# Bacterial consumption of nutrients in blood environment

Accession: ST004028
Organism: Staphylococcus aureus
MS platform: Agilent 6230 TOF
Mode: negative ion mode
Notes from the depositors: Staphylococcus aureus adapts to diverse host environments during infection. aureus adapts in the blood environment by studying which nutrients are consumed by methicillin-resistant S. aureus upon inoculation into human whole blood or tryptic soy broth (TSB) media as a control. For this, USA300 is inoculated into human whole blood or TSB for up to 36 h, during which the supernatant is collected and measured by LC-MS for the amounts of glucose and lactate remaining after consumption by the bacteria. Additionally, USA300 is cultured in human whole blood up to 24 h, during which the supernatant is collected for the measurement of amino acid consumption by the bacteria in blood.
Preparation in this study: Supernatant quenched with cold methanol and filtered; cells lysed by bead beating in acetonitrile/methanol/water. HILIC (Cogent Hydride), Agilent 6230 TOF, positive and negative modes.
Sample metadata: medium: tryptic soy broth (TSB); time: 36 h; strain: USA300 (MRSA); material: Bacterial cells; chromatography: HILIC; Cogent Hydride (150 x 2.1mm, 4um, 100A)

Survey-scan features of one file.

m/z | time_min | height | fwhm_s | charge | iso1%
632.264 | 1.56 | 2.7e4 | 7 | - | -
207.993 | 1.56 | 2.6e4 | 7 | - | -
317.099 | 1.56 | 2.5e4 | 9 | - | -
733.289 | 1.56 | 2.1e4 | 22 | - | -
190.030 | 1.56 | 2.0e4 | 4 | - | -
303.085 | 1.56 | 2.0e4 | 5 | - | -
415.097 | 1.56 | 2.0e4 | 11 | - | -
546.197 | 1.56 | 1.5e4 | 4 | - | -
381.099 | 1.56 | 1.5e4 | 5 | - | -
800.337 | 1.56 | 1.4e4 | 4 | - | -
232.049 | 1.56 | 1.4e4 | 5 | - | -
380.111 | 1.56 | 1.4e4 | 9 | - | -
580.200 | 1.57 | 5.0e4 | 6 | - | -
110.975 | 1.57 | 3.9e4 | 7 | - | -
402.151 | 1.57 | 3.8e4 | 7 | - | -
572.236 | 1.57 | 3.6e4 | 5 | - | -
687.267 | 1.57 | 3.5e4 | 5 | - | -
394.122 | 1.57 | 3.2e4 | 4 | - | -
521.183 | 1.57 | 3.1e4 | 5 | - | -
246.064 | 1.57 | 2.5e4 | 9 | - | -
241.002 | 1.57 | 2.5e4 | 6 | - | -
368.099 | 1.57 | 2.3e4 | 8 | - | -
430.099 | 1.57 | 2.2e4 | 9 | - | -
606.230 | 1.57 | 1.8e4 | 4 | - | -
576.223 | 1.57 | 1.6e4 | 6 | - | -
435.140 | 1.57 | 1.6e4 | 16 | - | -
493.168 | 1.57 | 1.5e4 | 6 | - | -
406.142 | 1.59 | 5.1e4 | 5 | - | -
136.028 | 1.59 | 4.6e4 | 6 | - | -
285.072 | 1.59 | 4.4e4 | 8 | - | -
475.194 | 1.59 | 3.5e4 | 7 | - | -
425.138 | 1.59 | 3.2e4 | 5 | - | -
428.178 | 1.59 | 2.8e4 | 7 | - | -
185.994 | 1.59 | 2.0e4 | 5 | - | -
510.178 | 1.59 | 1.7e4 | 5 | - | -
553.286 | 1.59 | 1.5e4 | 4 | - | -
180.009 | 1.59 | 1.5e4 | 12 | - | -
199.003 | 1.59 | 1.1e4 | 5 | - | -
367.079 | 1.61 | 4.4e4 | 10 | - | -
282.079 | 1.61 | 3.7e4 | 4 | - | -
259.990 | 1.61 | 3.0e4 | 4 | - | -
237.061 | 1.61 | 2.6e4 | 6 | - | -
352.065 | 1.61 | 2.6e4 | 6 | - | -
613.157 | 1.61 | 2.3e4 | 7 | - | -
414.102 | 1.61 | 2.1e4 | 9 | - | -
509.184 | 1.61 | 2.0e4 | 8 | - | -
398.103 | 1.61 | 1.9e4 | 8 | - | -
137.972 | 1.61 | 1.8e4 | 12 | - | -
198.029 | 1.61 | 1.6e4 | 9 | - | -
312.157 | 1.61 | 1.4e4 | 7 | - | -
75.009 | 1.61 | 1.4e4 | 4 | - | -
185.022 | 1.62 | 5.1e4 | 17 | - | -
446.094 | 1.62 | 2.9e4 | 6 | - | -
511.154 | 1.62 | 2.9e4 | 7 | - | -
449.134 | 1.62 | 2.6e4 | 5 | - | -
482.151 | 1.62 | 2.4e4 | 5 | - | -
309.036 | 1.62 | 2.4e4 | 4 | - | -
429.085 | 1.62 | 2.2e4 | 8 | - | -
387.066 | 1.62 | 2.1e4 | 5 | - | -
195.991 | 1.62 | 2.1e4 | 9 | - | -
256.017 | 1.62 | 1.5e4 | 4 | - | -
682.233 | 1.62 | 1.3e4 | 4 | - | -
286.070 | 1.62 | 1.3e4 | 7 | - | -
624.226 | 1.62 | 9.8e3 | 4 | - | -
571.135 | 1.64 | 4.0e4 | 8 | - | -
212.910 | 1.64 | 3.0e4 | 5 | - | -
551.153 | 1.64 | 2.9e4 | 5 | - | -
234.980 | 1.64 | 2.9e4 | 4 | - | -
304.966 | 1.64 | 1.8e4 | 6 | - | -
130.956 | 1.64 | 1.3e4 | 13 | - | -
140.931 | 1.64 | 1.3e4 | 13 | - | -
450.053 | 1.64 | 1.1e4 | 4 | - | -
640.213 | 1.64 | 9.9e3 | 7 | - | -
225.007 | 1.66 | 4.8e4 | 7 | - | -
412.881 | 1.66 | 4.3e4 | 6 | - | -
302.038 | 1.66 | 4.1e4 | 6 | - | -
383.066 | 1.66 | 3.8e4 | 5 | - | -
137.891 | 1.66 | 2.7e4 | 14 | - | -
360.036 | 1.66 | 2.6e4 | 7 | - | -
208.953 | 1.66 | 2.4e4 | 6 | - | -
233.946 | 1.66 | 2.2e4 | 5 | - | -
707.265 | 1.66 | 2.1e4 | 5 | - | -
314.904 | 1.66 | 2.1e4 | 6 | - | -
187.017 | 1.66 | 2.0e4 | 13 | - | -
159.964 | 1.66 | 1.7e4 | 7 | - | -
176.934 | 1.66 | 1.7e4 | 5 | - | -
319.027 | 1.66 | 1.5e4 | 4 | - | -
535.208 | 1.66 | 1.4e4 | 4 | - | -
435.050 | 1.66 | 1.3e4 | 4 | - | -
364.943 | 1.66 | 1.3e4 | 6 | - | -
609.280 | 1.66 | 1.2e4 | 4 | - | -
335.962 | 1.66 | 1.2e4 | 4 | - | -
654.233 | 1.66 | 1.1e4 | 5 | - | -
322.014 | 1.66 | 1.1e4 | 4 | - | -
529.150 | 1.66 | 9.5e3 | 4 | - | -
221.032 | 1.66 | 9.1e3 | 7 | - | -
873.315 | 1.66 | 8.5e3 | 4 | - | -
225.085 | 1.67 | 3.1e4 | 7 | - | -
178.839 | 1.67 | 3.0e4 | 7 | - | -
380.040 | 1.67 | 3.0e4 | 8 | - | -
